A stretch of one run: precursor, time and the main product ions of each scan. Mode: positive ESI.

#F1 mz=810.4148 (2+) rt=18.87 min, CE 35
mass/charge	I
665.7712	72
666.5416	88
680.0513	483
681.0149	115
722.5948	150
727.9711	63
736.6127	999
737.5457	236
788.1872	160
793.2396	64
801.9855	137
994.3689	51
1065.4038	80
1164.4784	184
1165.4570	112
1166.4668	52
1221.4355	70
1222.4727	51

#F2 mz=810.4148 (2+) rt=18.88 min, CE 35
mass/charge	I
666.0646	195
680.0911	722
681.1057	175
722.6372	161
723.5301	78
736.3832	942
737.1196	999
788.1119	266
793.5155	109
801.3996	111
802.0718	440
994.3517	73
1065.4365	141
1164.4149	286
1165.4840	180
1166.5066	64
1221.4553	125
1222.4391	82

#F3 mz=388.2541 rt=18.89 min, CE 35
mass/charge	I
370.1161	37
371.2050	999

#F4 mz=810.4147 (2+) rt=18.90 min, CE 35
mass/charge	I
666.0855	126
680.0840	468
681.1180	78
722.6524	149
736.1618	114
736.7621	999
738.0524	44
788.2377	160
793.5323	63
801.3870	45
802.0333	102
1065.4067	77
1066.4331	48
1164.4926	173
1165.5094	113
1166.4462	41
1221.4910	59
1222.5109	55

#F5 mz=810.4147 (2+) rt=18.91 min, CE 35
mass/charge	I
666.2568	209
680.0760	721
680.9398	126
722.3768	95
723.0718	114
736.3134	839
737.0978	999
787.8442	132
788.6100	129
793.1280	105
801.8176	445
802.6127	88
994.4358	72
1065.4775	125
1066.5013	73
1164.4878	263
1165.5261	185
1221.4919	130

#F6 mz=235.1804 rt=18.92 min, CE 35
mass/charge	I
86.0362	999
151.0889	25
166.1125	219
167.0660	21
219.1146	32
221.0314	43

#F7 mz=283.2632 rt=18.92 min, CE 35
mass/charge	I
95.0527	254
107.1203	44
109.0854	198
121.0558	115
123.0829	86
135.0636	237
137.1801	60
149.1360	171
151.1725	66
155.1296	38
163.1480	74
165.1423	75
169.0375	51
177.0851	72
241.1313	47
247.1982	504
265.1817	999
266.9654	118

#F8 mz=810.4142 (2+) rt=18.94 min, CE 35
mass/charge	I
665.7953	115
666.5598	126
679.7399	400
680.4140	347
681.1193	152
722.6407	213
736.3461	826
736.9932	999
737.9219	96
787.8923	119
788.5694	114
801.7698	233
994.4777	72
1065.4427	144
1164.4255	304
1165.4294	198
1221.5293	139
1222.5181	90

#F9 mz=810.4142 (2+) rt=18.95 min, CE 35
mass/charge	I
666.0847	136
679.8652	368
680.5361	262
722.5932	117
736.5441	999
737.5725	248
787.8372	89
788.5589	108
793.3174	66
802.0418	349
994.5352	51
1065.4618	93
1066.5208	42
1164.4099	164
1165.4702	130
1166.6555	44
1221.4534	79
1222.5278	58

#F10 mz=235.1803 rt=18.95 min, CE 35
mass/charge	I
86.0586	999
87.1187	60
151.0982	32
166.0900	242
167.0933	33
218.9864	32
221.0591	55

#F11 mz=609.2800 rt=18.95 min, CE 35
mass/charge	I
174.0821	36
195.0787	170
196.1733	46
236.2151	53
237.2897	45
365.1985	75
366.2756	148
368.3682	106
369.3151	89
397.1823	717
398.2739	974
436.1665	98
437.1898	114
448.2305	784
449.2114	999
577.2918	92
578.3745	349
592.2747	40

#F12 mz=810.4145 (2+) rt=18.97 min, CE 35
mass/charge	I
666.1391	206
680.0485	810
681.0655	194
722.6613	207
736.4060	999
737.0395	775
737.9718	75
787.8359	151
788.5742	135
793.0544	107
794.0862	79
801.8074	251
1065.5011	126
1066.4263	77
1164.4319	309
1165.4753	179
1221.4712	126
1222.4655	70

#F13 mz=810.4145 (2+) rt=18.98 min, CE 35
mass/charge	I
666.1447	159
679.7669	239
680.5240	282
722.3668	70
723.1736	84
736.5694	999
737.5117	245
788.0789	143
793.5569	43
801.8585	296
802.6099	78
1065.4500	71
1066.4705	50
1164.5605	189
1165.4832	137
1166.5002	52
1221.4994	76
1222.4539	67

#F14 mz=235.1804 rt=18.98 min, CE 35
mass/charge	I
86.0499	999
87.1066	58
151.0356	46
166.0932	257
167.0548	23
219.0734	33
221.0397	68

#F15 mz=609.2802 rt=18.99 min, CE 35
mass/charge	I
195.0749	170
196.2054	55
236.1525	72
237.1041	44
365.2394	86
366.3113	104
368.1774	62
369.1754	98
397.2446	623
398.2361	999
435.3398	45
436.1327	85
437.2141	125
448.2490	659
449.2139	869
577.2861	68
578.2996	319
592.3480	62

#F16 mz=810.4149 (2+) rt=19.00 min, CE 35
mass/charge	I
666.0712	142
680.0539	547
680.9860	96
722.6718	145
736.5580	999
737.5159	235
787.7593	99
788.6264	91
793.2051	58
801.7032	128
802.4442	39
994.3950	59
1065.4850	91
1066.4332	57
1164.3801	185
1165.4373	118
1221.5051	91
1222.4956	48

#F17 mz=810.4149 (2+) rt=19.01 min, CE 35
mass/charge	I
666.0353	211
679.8221	519
680.5841	510
681.6389	67
722.6395	213
736.3141	999
736.9160	838
737.5768	305
788.0309	252
788.9648	90
793.7389	90
801.8922	587
1065.4294	130
1066.3910	83
1164.4822	320
1165.4753	232
1221.5250	130
1222.4971	85

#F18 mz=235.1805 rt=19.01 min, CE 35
mass/charge	I
86.0583	999
87.0626	55
151.0349	34
166.0437	240
167.1427	25
219.1485	25
221.0031	43

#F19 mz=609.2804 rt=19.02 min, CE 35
mass/charge	I
174.1675	46
195.0732	206
196.0865	86
224.1976	45
236.2359	91
365.2375	89
366.2385	138
368.2355	101
369.2509	91
397.2249	709
398.2761	998
436.2014	122
437.2078	124
448.2239	830
449.2714	999
577.4869	137
578.2582	338
592.2262	45

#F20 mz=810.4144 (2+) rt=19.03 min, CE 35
mass/charge	I
665.8969	152
666.5470	120
679.9019	600
680.5887	553
722.6398	237
728.0572	84
736.3826	999
737.0538	931
788.0622	320
793.6407	114
801.9980	256
994.3711	99
1065.4741	146
1066.4691	77
1164.4541	314
1165.5000	204
1221.4437	136
1222.4766	111

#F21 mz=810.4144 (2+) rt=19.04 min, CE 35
mass/charge	I
666.1245	98
667.0677	43
679.7889	254
680.5175	277
722.6623	138
736.5751	999
737.5681	220
788.1732	143
793.1773	51
801.9302	317
994.4202	40
1065.3781	74
1066.4714	38
1164.4902	170
1165.5366	97
1166.5302	45
1221.4689	86
1222.5024	45

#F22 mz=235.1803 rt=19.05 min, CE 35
mass/charge	I
86.0588	999
87.0569	64
151.0345	31
166.0842	252
167.1252	23
219.0888	36
220.9534	50

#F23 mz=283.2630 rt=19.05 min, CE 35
mass/charge	I
93.0803	46
95.0826	234
97.1005	46
107.0665	59
109.1069	198
121.1315	91
123.1067	101
135.0754	236
149.1121	175
151.0717	53
163.0935	106
165.1735	66
169.1231	36
177.1487	81
237.0533	43
247.2069	496
265.1385	999
266.9862	92

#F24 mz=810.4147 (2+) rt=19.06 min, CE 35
mass/charge	I
665.7844	106
666.5556	115
679.8347	476
680.5862	385
722.5740	188
736.4029	999
737.1249	932
787.8640	156
788.4694	175
793.2814	85
794.0377	71
801.7687	242
1065.5569	123
1164.4160	295
1165.4421	189
1166.5054	67
1221.4434	118
1222.4825	86

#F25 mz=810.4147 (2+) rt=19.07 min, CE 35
mass/charge	I
665.8724	73
666.5393	72
679.8181	259
680.5027	316
681.5124	41
722.6144	121
736.5814	999
737.5333	226
787.7933	97
788.4196	69
793.1617	62
801.8211	259
994.4299	46
1065.4182	66
1066.5144	53
1164.4775	211
1165.5112	125
1221.5032	59

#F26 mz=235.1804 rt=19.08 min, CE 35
mass/charge	I
86.0877	999
87.0438	58
151.0481	37
166.1222	260
167.1221	24
221.0806	54

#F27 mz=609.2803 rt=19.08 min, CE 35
mass/charge	I
195.1158	168
196.1737	59
236.1469	81
237.1817	36
365.2606	100
366.2857	145
368.2708	83
369.3270	98
397.2717	667
398.2312	999
436.2294	147
437.2034	123
448.1887	724
449.2536	952
577.4048	99
578.3378	338
592.1436	42
593.3298	44

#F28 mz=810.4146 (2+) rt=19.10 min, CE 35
mass/charge	I
666.1137	141
680.0654	500
680.9224	79
722.6595	137
728.0980	36
736.5756	999
737.4999	198
788.0342	160
789.0048	44
793.4933	52
801.8611	163
994.4107	44
1065.4314	72
1066.3596	41
1164.4410	203
1165.5422	130
1221.4415	73
1222.5585	59

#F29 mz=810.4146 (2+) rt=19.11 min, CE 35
mass/charge	I
665.8669	126
666.5320	148
680.0537	779
680.9564	147
722.3677	111
723.0128	102
736.3416	999
736.9564	825
737.5692	299
788.1865	276
793.6469	88
801.7952	457
802.5292	132
1065.4510	154
1066.4720	80
1164.4396	300
1165.5162	202
1221.5237	129

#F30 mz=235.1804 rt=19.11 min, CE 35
mass/charge	I
86.0485	999
87.1066	60
151.0343	35
166.0828	249
167.1172	22
219.0909	28
221.0978	47

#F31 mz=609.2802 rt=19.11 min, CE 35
mass/charge	I
195.0979	187
196.0679	59
236.1749	68
237.1339	41
365.2322	72
366.2588	136
368.2316	112
369.2197	100
397.2804	673
398.2734	923
436.1670	97
437.1965	146
448.2315	731
449.1896	999
577.2601	90
578.3325	372
592.2709	45
593.3160	36

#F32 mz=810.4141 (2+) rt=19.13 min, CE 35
mass/charge	I
665.8602	130
666.5960	120
679.8527	504
680.6379	440
722.5746	169
736.3344	999
736.9434	505
737.6011	312
787.7839	108
788.5361	130
793.1658	117
794.0993	79
801.8121	254
1065.5432	104
1164.4585	292
1165.5349	204
1221.5083	105
1222.5542	85

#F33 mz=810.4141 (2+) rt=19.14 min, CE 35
mass/charge	I
666.1299	108
679.8642	275
680.5511	255
681.5087	41
722.6127	109
736.6025	999
737.5672	193
788.1271	154
793.4700	48
801.7587	232
802.5834	70
994.4213	42
1065.4468	82
1066.4764	42
1164.4437	183
1165.5317	95
1221.4248	74
1222.5215	54

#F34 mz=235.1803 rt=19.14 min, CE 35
mass/charge	I
86.0798	999
87.0981	55
151.0025	28
166.1049	214
167.1766	26
219.0544	26
221.0196	45

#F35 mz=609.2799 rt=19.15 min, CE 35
mass/charge	I
195.0330	173
196.0456	57
236.0527	85
237.1853	49
365.2884	81
366.2263	129
368.2176	107
369.1960	79
397.2351	573
398.2674	999
435.1814	37
436.2602	92
437.2104	129
448.2404	681
449.2148	892
577.3860	67
578.2890	315
592.3052	39

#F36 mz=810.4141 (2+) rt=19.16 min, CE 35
mass/charge	I
665.8062	133
666.5484	133
680.0830	790
681.0128	160
722.6181	234
727.6839	67
736.3253	999
737.1113	905
788.0754	248
793.6480	92
801.7618	215
994.4068	69
1065.4436	118
1066.5059	60
1164.4147	305
1165.4670	197
1221.4810	137
1222.5916	77

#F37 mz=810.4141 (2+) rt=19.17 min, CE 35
mass/charge	I
666.0870	112
679.8598	282
680.6481	262
722.4106	77
723.0838	80
736.6232	999
737.5142	203
787.8929	96
788.5646	73
793.0181	56
794.0331	43
802.0129	310
1065.4628	70
1066.4692	50
1164.4435	182
1165.5076	116
1221.4707	71
1222.4896	46

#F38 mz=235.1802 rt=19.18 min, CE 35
mass/charge	I
86.0725	999
151.0330	35
166.0267	233
167.0898	22
219.0461	23
221.0472	43

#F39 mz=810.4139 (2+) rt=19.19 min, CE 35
mass/charge	I
666.1296	191
680.0627	821
681.0123	176
722.6905	210
736.3664	999
737.0423	924
737.9461	65
787.8401	138
788.5676	161
793.1296	120
801.7101	233
994.5668	77
1065.4907	141
1066.5042	61
1164.5020	325
1165.5132	214
1221.4928	134
1222.5508	93

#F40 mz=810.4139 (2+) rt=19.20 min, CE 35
mass/charge	I
665.8088	96
666.5534	103
680.0598	789
680.9246	142
681.5747	61
722.3254	122
723.0049	148
736.3235	925
737.1386	999
788.4188	309
793.1725	77
801.9455	467
1065.4591	119
1164.4963	279
1165.4719	173
1166.4431	68
1221.4729	125
1222.5031	77

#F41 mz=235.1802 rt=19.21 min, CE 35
mass/charge	I
86.0618	999
151.0734	36
166.0851	240
167.1598	33
219.0362	28
221.0020	56

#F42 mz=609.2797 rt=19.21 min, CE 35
mass/charge	I
195.0558	201
196.1595	82
236.2395	86
237.2183	37
365.1812	92
366.2089	167
368.2690	116
369.3233	92
397.2662	678
398.2159	999
436.2436	105
437.2171	118
448.2106	795
449.2465	999
577.4297	108
578.3151	348
592.2518	56
593.3115	37

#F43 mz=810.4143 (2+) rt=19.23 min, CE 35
mass/charge	I
665.8293	157
666.5721	110
680.0876	999
681.1068	149
722.3610	111
723.1303	182
736.2959	978
736.9276	787
737.5726	302
788.0786	255
793.7321	143
801.8231	241
1065.4557	144
1066.4546	85
1164.4573	376
1165.4819	173
1221.5251	123
1222.6100	96

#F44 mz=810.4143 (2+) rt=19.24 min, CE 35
mass/charge	I
665.8804	126
666.5648	116
679.8362	502
680.5995	419
722.7154	178
736.3972	999
737.0525	906
738.0278	112
787.9011	145
788.5536	147
793.1830	87
793.9977	76
801.7825	427
802.5185	120
1065.5120	118
1164.4618	313
1165.4983	211
1221.4559	140

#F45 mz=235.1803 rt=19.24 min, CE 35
mass/charge	I
86.0712	999
151.0702	37
166.0458	250
219.1237	36
221.1095	53

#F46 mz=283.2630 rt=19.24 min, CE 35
mass/charge	I
93.0593	42
95.1327	231
97.0801	60
107.1129	67
109.0503	191
121.0853	139
123.1127	74
135.1030	224
137.1113	75
151.1236	90
163.1792	78
165.0759	71
177.1657	83
182.9922	37
191.2085	49
247.2528	450
265.1431	999
267.0843	83

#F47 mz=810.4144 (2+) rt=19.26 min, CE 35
mass/charge	I
666.0135	128
680.0577	500
681.0574	81
722.6385	135
736.5634	999
737.5386	228
787.7800	112
788.3853	90
789.0627	42
794.0637	36
801.8723	151
1065.4327	76
1066.5400	57
1164.4792	181
1165.5084	106
1166.5421	37
1221.4375	91
1222.4700	58

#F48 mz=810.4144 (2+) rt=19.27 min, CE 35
mass/charge	I
666.1163	210
680.0820	846
680.8804	114
722.3485	91
723.0619	143
736.3329	949
737.0880	999
738.0789	90
787.9280	168
788.6247	123
793.2171	75
801.8475	484
802.6147	97
1065.4131	119
1164.4370	292
1165.4738	196
1221.4214	100
1222.5132	98

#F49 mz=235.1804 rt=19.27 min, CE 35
mass/charge	I
86.0388	999
87.0925	62
151.1042	40
166.0770	275
167.1768	29
219.0936	32
221.0744	64

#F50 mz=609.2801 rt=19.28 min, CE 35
mass/charge	I
195.0307	195
196.1607	70
236.1967	73
237.1508	44
365.3220	120
366.2639	123
368.2078	113
369.2969	110
397.2575	830
398.2357	999
435.4195	47
436.1797	115
437.2138	123
448.2263	872
449.2181	883
577.2184	128
578.3660	375
592.2602	63

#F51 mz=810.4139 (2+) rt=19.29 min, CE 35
mass/charge	I
666.0475	113
680.0541	466
680.8527	59
722.3371	85
723.0295	58
727.7285	45
736.5587	999
737.5632	172
788.0668	139
793.6507	72
801.7058	100
994.3911	41
1065.4189	64
1066.4946	49
1164.5026	197
1165.5151	115
1221.5679	81
1222.5934	54

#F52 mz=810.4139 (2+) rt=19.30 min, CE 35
mass/charge	I
666.0902	173
680.1013	760
681.0554	169
722.6658	168
736.3452	999
737.2620	889
788.0466	170
793.7709	125
801.7552	364
802.5530	135
994.4169	80
1065.4119	140
1066.5176	73
1164.4133	250
1165.4940	176
1166.5684	76
1221.5858	111
1222.4785	67

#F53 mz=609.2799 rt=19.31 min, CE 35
mass/charge	I
195.0723	204
196.0829	60
236.0866	90
365.2817	106
366.2372	130
368.1894	96
369.2987	99
397.1937	733
398.2276	999
436.2294	125
437.2745	119
448.1945	893
449.2381	961
577.4177	121
578.3116	348
591.6292	34
592.2574	40
593.1961	36

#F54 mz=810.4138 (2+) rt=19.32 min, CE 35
mass/charge	I
665.7806	88
666.4609	149
679.8265	507
680.6182	484
723.1652	146
728.0039	80
736.2991	869
737.0920	999
787.8126	106
788.4791	142
793.1394	90
801.7315	224
1065.4608	127
1066.4291	87
1164.4647	334
1165.4950	188
1221.5389	133
1222.6306	95

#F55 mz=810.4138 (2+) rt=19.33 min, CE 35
mass/charge	I
665.9816	165
666.8964	64
680.0532	700
681.0328	166
722.3350	93
723.0950	106
736.3013	798
737.1395	999
787.8128	127
788.6302	154
801.7789	369
802.5583	118
1065.4172	116
1164.4170	252
1165.4614	169
1166.5466	69
1221.5000	106
1222.5254	81

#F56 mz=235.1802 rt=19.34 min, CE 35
mass/charge	I
86.0302	999
151.0714	41
166.0813	258
167.1216	26
219.1703	37
220.9831	62

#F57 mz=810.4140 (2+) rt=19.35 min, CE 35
mass/charge	I
666.0689	129
679.8241	274
680.5060	297
722.3087	66
723.0330	72
736.6158	999
737.5687	173
788.1177	141
788.9481	41
793.1657	51
801.9415	148
994.4226	37
1065.4500	70
1164.4657	182
1165.4729	114
1166.5461	38
1221.4729	73
1222.6146	40

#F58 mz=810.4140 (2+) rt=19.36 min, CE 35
mass/charge	I
666.0240	113
680.0482	517
681.0463	143
722.6230	128
736.5950	999
737.4177	174
738.0257	54
787.8109	103
788.5139	112
793.7993	61
801.8192	290
802.5580	84
994.3260	57
1065.4535	70
1164.4457	200
1165.4640	112
1166.4600	58
1221.5161	82

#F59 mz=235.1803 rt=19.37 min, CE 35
mass/charge	I
86.0849	999
151.0713	40
166.0944	263
167.0635	23
219.0224	36
221.0138	58

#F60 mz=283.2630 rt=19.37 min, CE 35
mass/charge	I
93.1311	33
95.0677	194
97.0692	60
109.1443	181
121.1113	102
135.1059	207
149.1701	143
151.1221	61
155.0627	50
163.2053	79
165.1703	69
169.1788	38
177.1502	76
191.2053	57
236.9498	51
247.2411	410
265.1523	999
266.9233	70

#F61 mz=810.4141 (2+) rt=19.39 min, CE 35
mass/charge	I
665.8886	124
666.7355	116
680.0589	853
681.0499	187
722.4017	104
723.0407	116
736.3192	840
737.0832	999
788.0562	229
793.1653	92
794.0023	53
801.7396	215
1065.4867	128
1066.4595	70
1164.5017	240
1165.4692	171
1221.4874	122
1222.5336	88

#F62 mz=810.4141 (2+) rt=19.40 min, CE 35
mass/charge	I
666.1365	104
679.7947	262
680.5258	260
722.4612	57
723.1328	55
736.6021	999
737.5518	167
788.0838	128
788.9297	56
793.1719	42
801.8282	271
802.6093	72
1065.4823	73
1066.4784	44
1164.4656	188
1165.4927	118
1221.6364	73
1222.6404	44

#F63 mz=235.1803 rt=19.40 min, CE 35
mass/charge	I
86.0618	999
151.0372	36
166.0801	248
167.1166	23
219.0773	31
221.0668	53

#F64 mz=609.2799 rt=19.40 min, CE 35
mass/charge	I
195.0726	179
196.1353	73
236.1845	78
337.1680	33
365.2314	90
366.2599	120
368.2482	72
369.2608	76
397.2402	629
398.2116	999
436.2449	100
437.1913	100
448.1700	722
449.2230	985
577.2455	70
578.3334	386
592.0721	56
592.9493	31

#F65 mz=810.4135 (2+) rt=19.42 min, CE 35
mass/charge	I
665.8746	150
666.7004	114
679.5771	91
680.2441	804
722.3929	107
723.0692	132
736.3176	767
737.0793	999
788.1307	192
793.3077	79
802.0547	200
1065.4241	114
1066.5526	81
1164.5344	226
1165.4773	154
1166.4712	67
1221.4910	100
1222.5142	70

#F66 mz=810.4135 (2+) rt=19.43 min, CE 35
mass/charge	I
665.8841	81
666.6519	72
680.0799	508
680.9735	90
722.3403	76
723.1446	87
736.5638	999
737.5045	220
788.0845	157
793.2250	49
801.9039	339
994.2880	46
1065.4121	68
1164.4462	181
1165.4697	117
1166.5424	50
1221.5303	86
1222.5229	48

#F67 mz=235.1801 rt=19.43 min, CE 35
mass/charge	I
86.0511	999
87.0763	61
151.1173	37
166.0481	244
167.0681	26
219.0343	33
221.1284	52

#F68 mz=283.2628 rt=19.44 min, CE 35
mass/charge	I
95.1122	199
97.0693	47
109.1259	163
121.1139	96
123.1201	75
135.0280	216
149.1724	149
155.0436	46
163.1654	69
165.1712	60
169.0843	35
177.0777	72
183.1460	41
191.1777	43
237.0607	36
247.1972	431
265.1677	999
266.8906	101

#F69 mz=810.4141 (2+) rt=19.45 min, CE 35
mass/charge	I
665.8415	122
666.6264	123
679.7757	479
680.3868	434
681.0214	217
722.3003	164
723.0043	110
736.2806	999
736.9345	804
737.5433	293
787.7716	129
788.6080	216
793.0526	117
802.0207	198
1065.3928	141
1164.4573	330
1165.4670	205
1221.5784	142

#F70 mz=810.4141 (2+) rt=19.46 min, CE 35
mass/charge	I
666.1067	168
679.8443	394
680.4872	423
722.3148	88
723.1164	119
736.2715	836
737.0549	999
738.0327	85
787.9329	160
788.6312	113
801.7531	400
802.4716	177
1065.4790	150
1066.5181	81
1164.4346	265
1165.4645	170
1221.5801	75
1222.6034	65

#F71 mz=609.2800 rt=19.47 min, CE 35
mass/charge	I
195.0619	219
196.1556	60
236.1406	104
237.1553	40
365.2109	112
366.2636	121
368.1736	117
369.2827	96
397.3258	944
398.2673	994
435.4366	54
436.1979	133
437.2151	107
448.2306	917
449.1885	999
577.2292	131
578.3381	364
592.3981	46

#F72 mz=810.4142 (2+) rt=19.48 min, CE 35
mass/charge	I
666.0402	105
679.9993	444
680.9948	121
722.6158	117
736.6068	999
737.5783	148
788.0982	120
789.1055	43
793.5502	54
801.8457	152
994.4599	35
1065.4834	70
1066.4698	40
1164.3933	171
1165.4650	121
1166.4857	33
1221.5142	66
1222.4741	41

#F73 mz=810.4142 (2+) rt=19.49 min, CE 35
mass/charge	I
665.8168	115
666.5307	116
679.8271	368
680.5471	461
722.3648	103
723.0743	138
736.3279	949
737.2363	999
788.1086	277
789.0768	88
793.7789	87
801.8249	379
802.6354	131
1065.5037	131
1066.5144	75
1164.4390	311
1165.4741	156
1221.5294	113

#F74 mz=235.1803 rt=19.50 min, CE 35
mass/charge	I
86.0557	999
87.0960	63
151.0477	36
166.0742	233
167.1269	21
219.1329	23
221.0833	60

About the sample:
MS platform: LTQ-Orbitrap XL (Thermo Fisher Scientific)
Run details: blank or medium control
Project: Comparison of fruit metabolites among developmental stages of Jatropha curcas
